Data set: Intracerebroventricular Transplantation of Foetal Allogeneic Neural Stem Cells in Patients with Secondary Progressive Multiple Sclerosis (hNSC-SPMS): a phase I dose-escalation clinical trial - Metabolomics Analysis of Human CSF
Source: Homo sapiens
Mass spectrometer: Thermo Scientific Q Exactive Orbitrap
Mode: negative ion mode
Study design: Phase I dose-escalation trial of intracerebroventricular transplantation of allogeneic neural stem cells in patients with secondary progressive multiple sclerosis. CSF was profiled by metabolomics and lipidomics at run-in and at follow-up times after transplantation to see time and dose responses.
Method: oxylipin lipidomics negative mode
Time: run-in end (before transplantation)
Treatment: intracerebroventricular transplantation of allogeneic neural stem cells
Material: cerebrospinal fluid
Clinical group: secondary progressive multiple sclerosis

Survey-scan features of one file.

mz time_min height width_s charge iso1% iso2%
627.5581 0.66 1.6e5 2 - - -
662.5725 0.66 1.4e5 4 - - -
621.5680 0.66 1.3e5 1 - - -
588.5714 0.67 3.4e5 4 - - -
554.7662 0.67 3.4e5 6 - - -
518.6524 0.67 2.5e5 6 - - -
219.0450 0.67 2.4e5 7 - - -
240.9817 0.67 2.4e5 5 - - -
423.0740 0.67 2.3e5 7 - - -
269.2618 0.67 2.3e5 4 - - -
306.7623 0.67 1.7e5 3 - - -
460.6939 0.67 1.5e5 5 - - -
352.7624 0.67 1.4e5 5 - - -
320.9348 0.67 3.4e5 7 - - -
766.4404 0.67 3.4e5 4 - - -
624.5630 0.67 3.1e5 6 - - -
765.4434 0.67 3.1e5 4 - - -
684.4951 0.67 3.0e5 5 - - -
740.4547 0.67 2.9e5 5 - - -
612.7246 0.67 2.8e5 6 - - -
629.5775 0.67 2.8e5 6 - - -
492.8134 0.67 2.7e5 5 - - -
647.1284 0.67 2.6e5 7 - - -
657.5135 0.67 2.4e5 3 - - -
658.5559 0.67 2.4e5 5 - - -
466.6820 0.67 2.2e5 5 - - -
398.6950 0.67 2.2e5 3 - - -
592.5875 0.67 2.1e5 3 - - -
219.0335 0.67 2.0e5 6 - - -
598.5572 0.67 1.9e5 3 - - -
799.4392 0.67 1.8e5 2 - - -
524.5975 0.67 1.6e5 2 - - -
645.5324 0.67 1.6e5 3 - - -
632.5286 0.68 3.3e5 4 - - -
592.5657 0.68 3.2e5 4 - - -
582.5566 0.68 2.9e5 4 - - -
767.4384 0.68 2.8e5 4 - - -
472.6731 0.68 2.6e5 5 - - -
501.0867 0.68 2.5e5 8 - - -
638.5184 0.68 2.4e5 4 - - -
651.5461 0.68 2.3e5 4 - - -
296.8008 0.68 2.2e5 7 - - -
410.7208 0.68 2.1e5 7 - - -
400.7382 0.68 2.1e5 6 - - -
690.4855 0.68 2.1e5 4 - - -
624.7368 0.68 2.0e5 3 - - -
622.7399 0.68 1.8e5 2 - - -
262.9762 0.68 1.7e5 7 - - -
742.5016 0.68 1.7e5 2 - - -
412.7178 0.68 1.6e5 3 - - -
646.5515 0.68 1.6e5 4 - - -
708.4817 0.68 1.6e5 4 - - -
392.7066 0.68 1.6e5 3 - - -
216.8329 0.68 1.5e5 3 - - -
642.5559 0.68 1.5e5 2 - - -
710.5033 0.68 1.4e5 2 - - -
456.6542 0.69 3.4e5 4 - - -
318.9377 0.69 3.2e5 7 - - -
646.5281 0.69 3.1e5 4 - - -
627.5356 0.69 3.0e5 3 - - -
732.4704 0.69 3.0e5 4 - - -
681.5247 0.69 3.0e5 5 1 65 101
696.4767 0.69 2.8e5 4 - - -
634.5695 0.69 2.5e5 6 - - -
404.6865 0.69 2.4e5 4 - - -
596.5822 0.69 2.4e5 5 - - -
628.5365 0.69 2.2e5 6 - - -
248.8033 0.69 2.0e5 3 - - -
254.8381 0.69 1.9e5 6 - - -
110.8976 0.69 1.6e5 3 - - -
582.5999 0.69 1.4e5 4 - - -
530.6314 0.69 3.3e5 6 - - -
552.7691 0.69 3.3e5 6 - - -
222.9988 0.69 2.8e5 6 - - -
464.6420 0.69 2.8e5 4 - - -
748.4907 0.69 2.6e5 6 - - -
246.8062 0.69 2.5e5 4 - - -
672.5146 0.69 2.5e5 4 - - -
108.9006 0.69 2.4e5 5 - - -
314.7943 0.69 2.4e5 7 - - -
226.8158 0.69 2.3e5 5 - - -
705.4879 0.69 2.0e5 4 - - -
112.9218 0.69 1.8e5 4 - - -
686.4926 0.69 1.8e5 2 - - -
770.4592 0.69 1.7e5 4 - - -
655.5162 0.69 1.7e5 3 - - -
614.7220 0.69 1.6e5 4 - - -
694.5250 0.69 1.6e5 3 - - -
712.5004 0.69 1.6e5 3 - - -
244.8092 0.69 1.4e5 3 - - -
366.8643 0.69 1.2e5 2 - - -
192.0225 0.70 3.2e5 7 - - -
256.8353 0.70 2.8e5 6 - - -
186.9407 0.70 2.5e5 4 - - -
340.7367 0.70 2.4e5 4 - - -
644.5536 0.70 2.3e5 5 - - -
764.4435 0.70 2.3e5 4 - - -
408.8594 0.70 2.2e5 4 - - -
144.9662 0.70 2.1e5 6 - - -
382.1004 0.70 2.1e5 3 - - -
552.6936 0.70 2.1e5 5 - - -
763.4464 0.70 2.0e5 3 - - -
304.7651 0.70 2.0e5 3 - - -
346.7277 0.70 1.9e5 4 - - -
672.6807 0.70 1.6e5 6 - - -
524.6409 0.70 1.5e5 4 - - -
752.4376 0.70 1.5e5 1 - - -
294.8037 0.70 3.4e5 7 - - -
572.5717 0.70 3.4e5 4 - - -
624.5840 0.70 3.3e5 6 - - -
645.1308 0.70 3.3e5 8 1 64 -
566.7164 0.70 3.1e5 4 - - -
110.9247 0.70 2.6e5 5 - - -
670.6084 0.70 2.5e5 6 - - -
707.4849 0.70 2.4e5 4 - - -
504.7639 0.70 2.3e5 4 - - -
248.9783 0.70 2.3e5 5 - - -
215.3619 0.70 2.2e5 6 - - -
590.5891 0.70 2.0e5 5 - - -
702.5115 0.70 1.7e5 4 - - -
187.9902 0.70 1.6e5 2 - - -
627.5806 0.70 1.6e5 3 - - -
350.9009 0.70 1.6e5 5 - - -
125.8719 0.70 1.4e5 2 - - -
250.9469 0.70 1.3e5 1 - - -
162.9770 0.70 1.3e5 2 - - -
448.8020 0.71 3.5e5 7 - - -
162.9948 0.71 3.4e5 7 - - -
500.7258 0.71 3.3e5 4 - - -
622.6783 0.71 2.9e5 3 - - -
494.7347 0.71 2.9e5 6 - - -
392.8412 0.71 2.7e5 3 - - -
144.9538 0.71 2.6e5 4 - - -
228.9931 0.71 2.6e5 4 - - -
730.5638 0.71 2.6e5 4 - - -
674.6006 0.71 2.3e5 6 - - -
247.0308 0.71 2.2e5 6 - - -
187.0371 0.71 2.2e5 6 - - -
732.5608 0.71 2.2e5 6 - - -
626.6715 0.71 2.1e5 7 - - -
682.6336 0.71 2.0e5 3 - - -
562.7229 0.71 2.0e5 1 - - -
568.7126 0.71 1.8e5 3 - - -
115.0023 0.71 1.8e5 2 - - -
267.0736 0.71 1.6e5 4 - - -
480.7046 0.71 1.5e5 3 - - -
564.7192 0.71 3.5e5 4 - - -
508.7575 0.71 3.1e5 7 - - -
624.6754 0.71 2.8e5 4 - - -
279.0391 0.71 2.7e5 7 - - -
283.1036 0.71 2.5e5 4 - - -
149.0444 0.71 2.3e5 6 - - -
398.8747 0.71 2.1e5 3 - - -
574.7484 0.71 2.0e5 3 - - -
336.8714 0.71 2.0e5 6 - - -
538.6633 0.71 1.9e5 5 - - -
145.0132 0.71 1.9e5 4 - - -
458.8308 0.71 1.8e5 3 - - -
241.0118 0.71 1.7e5 3 - - -
257.0755 0.71 1.7e5 3 - - -
164.9085 0.71 1.4e5 4 - - -
654.5836 0.71 1.3e5 1 - - -
243.0621 0.72 3.4e5 7 - - -
516.7895 0.72 2.1e5 2 - - -
171.0266 0.72 1.9e5 2 - - -
634.7037 0.72 1.8e5 3 - - -
199.0185 0.72 1.8e5 4 - - -
400.8721 0.72 1.8e5 3 - - -
350.8114 0.72 1.6e5 2 - - -
270.9924 0.72 1.3e5 1 - - -
518.7862 0.72 1.3e5 1 - - -
576.7449 0.72 1.3e5 2 - - -
534.7161 0.72 3.0e5 2 - - -
340.9165 0.72 3.0e5 3 - - -
151.0251 0.72 2.1e5 5 - - -
704.5994 0.72 2.1e5 2 - - -
214.9700 0.72 1.8e5 3 - - -
514.7931 0.72 1.5e5 2 - - -
644.6422 0.72 1.5e5 3 - - -
218.9339 0.72 1.4e5 2 - - -
586.6834 0.73 3.4e5 3 - - -
598.7097 0.73 3.4e5 3 - - -
482.7925 0.73 3.4e5 3 - - -
600.7068 0.73 3.3e5 2 - - -
131.0336 0.73 3.1e5 5 - - -
276.7635 0.73 2.8e5 2 - - -
706.5961 0.73 2.8e5 3 - - -
650.6337 0.73 2.7e5 3 - - -
288.3521 0.73 2.7e5 3 - - -
708.5925 0.73 2.5e5 3 - - -
480.7951 0.73 2.5e5 2 - - -
416.8019 0.73 2.5e5 2 - - -
542.7489 0.73 2.4e5 2 - - -
656.6685 0.73 2.4e5 2 - - -
476.7571 0.73 2.3e5 2 - - -
151.0601 0.73 2.2e5 5 - - -
658.6660 0.73 2.2e5 2 - - -
666.6960 0.73 1.8e5 3 - - -
342.9134 0.73 1.8e5 3 - - -
213.0489 0.73 1.7e5 2 - - -
602.7041 0.73 1.7e5 2 - - -
716.6244 0.73 1.6e5 2 - - -
468.7253 0.73 1.5e5 3 - - -
136.0505 0.73 1.4e5 3 - - -
132.0556 0.73 1.3e5 3 - - -
538.7540 0.73 2.5e5 2 - - -
331.5175 0.73 2.3e5 2 - - -
295.6793 0.73 2.3e5 3 - - -
422.8365 0.73 1.9e5 2 - - -
364.8777 0.73 1.9e5 2 - - -
596.7127 0.73 1.9e5 2 - - -
306.9192 0.73 1.8e5 3 - - -
484.7901 0.73 1.7e5 2 - - -
240.9287 0.73 1.6e5 2 - - -
594.6716 0.73 1.5e5 2 - - -
148.0506 0.73 1.4e5 3 - - -
326.2728 0.74 2.8e5 2 - - -
326.0219 0.74 2.4e5 2 - - -
260.6161 0.74 2.2e5 2 - - -
150.0663 0.74 2.2e5 5 - - -
265.0127 0.74 2.2e5 1 - - -
260.8167 0.74 2.1e5 2 - - -
120.0555 0.74 1.9e5 4 - - -
265.2133 0.74 1.9e5 2 - - -
207.0505 0.74 2.7e5 6 - - -
130.0399 0.74 2.4e5 4 - - -
187.0970 0.74 1.8e5 2 - - -
626.5402 0.74 1.3e5 2 - - -
294.8153 0.74 1.1e5 2 - - -
124.0504 0.74 1.1e5 3 - - -
304.6201 0.75 1.9e5 1 - - -
261.0165 0.75 1.3e5 1 - - -
171.1019 0.75 1.2e5 3 - - -
617.5522 0.75 1.2e5 2 - - -
121.0395 0.75 8.7e4 3 - - -
115.0388 0.75 2.0e5 6 - - -
318.8994 0.75 1.9e5 2 - - -
316.8985 0.75 1.2e5 2 - - -
315.9000 0.75 1.1e5 2 - - -
317.9002 0.75 7.8e4 2 - - -
159.8930 0.75 7.2e4 5 - - -
180.0658 0.76 1.3e5 6 - - -
100.9323 0.76 1.2e5 5 - - -
130.9430 0.76 1.2e5 4 - - -
312.9008 0.76 1.1e5 2 - - -
162.8925 0.76 1.1e5 5 - - -
355.8927 0.76 8.9e4 5 - - -
300.4160 0.76 7.0e4 2 - - -
238.8917 0.76 6.3e4 2 - - -
366.4005 0.76 5.9e4 2 - - -
243.9313 0.77 8.7e4 3 - - -
218.9340 0.77 6.8e4 3 - - -
206.9079 0.77 7.8e4 4 - - -
332.8547 0.77 6.6e4 2 - - -
322.8258 0.77 6.5e4 3 - - -
276.8930 0.77 5.5e4 2 - - -
326.8200 0.77 5.1e4 2 - - -
259.0228 0.77 4.6e4 5 - - -
284.9249 0.77 4.4e4 2 - - -
342.8836 0.77 4.3e4 1 - - -
115.9195 0.78 1.7e5 5 - - -
171.0057 0.78 9.7e4 25 - - -
120.9536 0.78 8.3e4 4 - - -
260.9511 0.78 7.8e4 2 - - -
254.8380 0.78 7.6e4 5 - - -
132.9223 0.78 6.9e4 5 - - -
208.9050 0.78 6.0e4 2 - - -
262.9486 0.78 4.8e4 2 - - -
171.9458 0.78 3.5e4 2 - - -
198.8761 0.78 3.3e4 2 - - -
262.9303 0.78 2.2e5 2 1 27 56
164.9265 0.78 1.2e5 4 - - -
314.7943 0.78 1.0e5 4 - - -
312.7971 0.78 6.9e4 4 - - -
258.8325 0.78 6.4e4 3 - - -
272.8124 0.78 4.7e4 3 - - -
242.9789 0.78 4.0e4 3 - - -
252.9014 0.79 3.4e5 3 1 26 106
167.8334 0.79 1.8e5 4 - - -
244.8697 0.79 1.7e5 3 1 28 59
156.8944 0.79 1.7e5 5 - - -
242.8725 0.79 1.6e5 3 - - -
256.8959 0.79 1.0e5 2 - - -
224.9060 0.79 8.2e4 2 - - -
316.7912 0.79 8.2e4 4 - - -
141.9177 0.79 7.9e4 3 - - -
234.9351 0.79 6.8e4 2 - - -
232.8435 0.79 5.4e4 2 - - -
174.9553 0.79 5.3e4 6 - - -
126.9023 0.79 5.1e4 4 - - -
296.9276 0.79 4.8e4 2 - - -
288.8961 0.79 4.6e4 2 - - -
186.9409 0.79 4.6e4 3 - - -
552.5765 0.79 4.6e4 2 - - -
656.5123 0.79 4.3e4 2 - - -
166.9236 0.79 3.7e4 4 - - -
203.0080 0.79 2.9e4 2 - - -
638.5176 0.79 2.8e4 1 - - -
170.8324 0.80 2.5e5 3 - - -
154.8975 0.80 2.2e5 4 - - -
136.8906 0.80 2.1e5 3 - - -
168.8354 0.80 1.5e5 4 - - -
172.8292 0.80 1.4e5 2 - - -
339.8978 0.80 9.9e4 4 - - -
480.6383 0.80 9.6e4 3 - - -
180.8588 0.80 9.2e4 5 - - -
341.8948 0.80 9.0e4 4 - - -
112.9219 0.80 8.7e4 4 - - -
234.8407 0.80 8.2e4 3 - - -
250.8008 0.80 7.7e4 4 - - -
135.8937 0.80 7.6e4 3 - - -
420.6827 0.80 7.5e4 4 - - -
424.6769 0.80 7.1e4 3 - - -
228.9525 0.80 7.0e4 3 - - -
536.6000 0.80 6.9e4 2 - - -
185.9808 0.80 6.5e4 4 - - -
174.8283 0.80 6.1e4 3 - - -
226.9032 0.80 6.0e4 3 - - -
236.8380 0.80 5.4e4 2 - - -
188.8472 0.80 5.4e4 3 - - -
484.6329 0.80 3.9e4 2 - - -
596.5561 0.80 3.8e4 2 - - -
224.8118 0.80 3.2e4 1 - - -
298.9249 0.80 3.0e4 2 - - -
164.8385 0.80 3.4e5 4 - - -
246.8065 0.80 2.9e5 4 1 11 73
304.7653 0.80 2.9e5 4 1 11 92
303.9211 0.80 2.8e5 10 - - -
262.7842 0.80 2.6e5 3 - - -
153.8676 0.80 2.3e5 2 - - -
134.8825 0.80 2.2e5 3 - - -
308.0990 0.80 1.8e5 7 - - -
244.8094 0.80 1.7e5 3 - - -
305.9183 0.80 1.7e5 4 - - -
302.7682 0.80 1.4e5 3 - - -
155.8647 0.80 1.4e5 2 - - -
166.8351 0.80 1.4e5 3 - - -
161.8416 0.80 1.3e5 4 - - -
308.7596 0.80 1.2e5 4 - - -
422.6798 0.80 1.0e5 3 - - -
362.7240 0.80 9.6e4 3 - - -
538.5970 0.80 9.4e4 3 - - -
540.5942 0.80 8.5e4 3 - - -
482.6354 0.80 8.3e4 3 - - -
496.6149 0.80 7.1e4 3 - - -
478.6413 0.80 6.6e4 3 - - -
177.8592 0.80 6.0e4 5 - - -
614.5298 0.80 6.0e4 3 - - -
612.5329 0.80 5.8e4 2 - - -
498.6121 0.80 5.7e4 2 - - -
194.9727 0.80 5.6e4 4 - - -
542.5913 0.80 5.3e4 2 - - -
174.8602 0.80 5.0e4 5 - - -
598.5529 0.80 4.7e4 2 - - -
360.7268 0.80 4.7e4 2 - - -
230.9496 0.80 4.7e4 3 - - -
343.8923 0.80 4.0e4 2 - - -
672.4885 0.80 4.0e4 2 - - -
290.0884 0.80 3.6e4 4 - - -
247.9849 0.80 3.1e4 2 - - -
253.8429 0.81 3.2e5 2 - - -
217.8657 0.81 1.9e5 3 - - -
154.0612 0.81 1.7e5 8 - - -
148.8628 0.81 1.6e5 3 - - -
260.7871 0.81 1.5e5 3 - - -
264.7813 0.81 1.5e5 3 - - -
364.7209 0.81 1.3e5 3 - - -
219.8628 0.81 1.2e5 2 - - -
257.8369 0.81 1.2e5 2 - - -
232.9883 0.81 1.0e5 6 - - -
554.5736 0.81 7.4e4 3 - - -
322.7400 0.81 7.2e4 3 - - -
366.7181 0.81 7.1e4 3 - - -
556.5713 0.81 6.8e4 2 - - -
159.8443 0.81 6.7e4 3 - - -
438.6568 0.81 6.6e4 3 - - -
250.9545 0.81 6.3e4 3 - - -
168.8314 0.81 6.3e4 4 - - -
178.8583 0.81 5.6e4 4 - - -
259.8164 0.81 5.6e4 5 - - -
318.7459 0.81 5.5e4 3 - - -
436.6596 0.81 5.2e4 3 - - -
494.6184 0.81 5.1e4 2 - - -
440.6552 0.81 5.0e4 2 - - -
380.6983 0.81 4.9e4 2 - - -
670.4917 0.81 3.9e4 2 - - -
456.6546 0.81 3.6e4 2 - - -
514.6124 0.81 3.6e4 3 - - -
212.0079 0.81 3.5e4 2 - - -
154.8679 0.81 3.2e4 2 - - -
368.8615 0.81 3.0e4 3 - - -
340.7123 0.81 2.7e4 2 - - -
255.8400 0.81 3.2e5 2 - - -
257.8193 0.81 1.5e5 4 - - -
255.8223 0.81 1.4e5 7 - - -
320.7429 0.81 9.1e4 3 - - -
173.1036 0.81 6.3e4 5 - - -
266.7786 0.81 6.1e4 3 - - -
212.0204 0.81 6.0e4 5 - - -
344.7311 0.81 4.8e4 5 - - -
